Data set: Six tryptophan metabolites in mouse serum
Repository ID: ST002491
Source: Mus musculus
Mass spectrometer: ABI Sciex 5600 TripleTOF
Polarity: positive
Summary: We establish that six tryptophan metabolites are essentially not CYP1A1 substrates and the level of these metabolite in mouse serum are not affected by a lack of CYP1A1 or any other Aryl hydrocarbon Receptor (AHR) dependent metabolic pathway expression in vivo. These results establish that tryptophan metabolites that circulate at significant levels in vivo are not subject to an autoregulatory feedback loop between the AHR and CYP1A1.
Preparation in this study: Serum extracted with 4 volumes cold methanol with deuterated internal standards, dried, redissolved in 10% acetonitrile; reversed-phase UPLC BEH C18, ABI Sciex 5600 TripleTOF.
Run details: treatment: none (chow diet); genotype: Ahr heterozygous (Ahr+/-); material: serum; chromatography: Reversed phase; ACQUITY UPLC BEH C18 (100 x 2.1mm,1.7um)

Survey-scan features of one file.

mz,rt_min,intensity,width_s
110.008,0.91,6.7e3,8
140.068,1.04,6.4e3,18
156.043,1.04,2.5e3,16
203.053,1.08,1.7e5,10
383.116,1.08,5.0e4,8
205.057,1.08,4.8e3,18
261.012,1.08,3.6e3,8
427.095,1.12,5.6e3,8
689.209,1.12,3.7e3,10
449.073,1.12,3.5e3,8
116.070,1.12,3.3e3,16
325.114,1.12,2.8e3,8
146.117,1.12,2.6e3,8
97.028,1.12,2.2e3,8
160.133,1.25,2.5e4,10
217.068,1.30,1.0e4,13
169.035,1.30,6.9e3,23
79.021,1.34,5.2e4,13
118.086,1.34,1.2e4,16
63.997,1.34,9.2e3,13
72.080,1.34,6.1e3,16
158.117,1.38,4.2e3,21
361.231,1.43,2.1e3,18
204.123,1.56,7.0e4,21
137.045,1.60,1.2e4,18
233.982,1.60,3.6e3,13
150.058,1.64,1.4e4,13
280.139,1.64,9.9e3,10
133.031,1.64,8.2e3,18
215.016,1.64,7.8e3,23
335.977,1.64,6.9e3,21
262.129,1.64,6.4e3,8
437.974,1.64,4.1e3,10
291.987,1.64,2.0e3,21
153.040,1.69,1.8e4,8
556.136,1.69,7.8e3,8
278.573,1.69,6.8e3,13
182.081,1.73,1.5e5,10
130.049,1.73,6.2e3,10
344.134,1.77,1.1e4,13
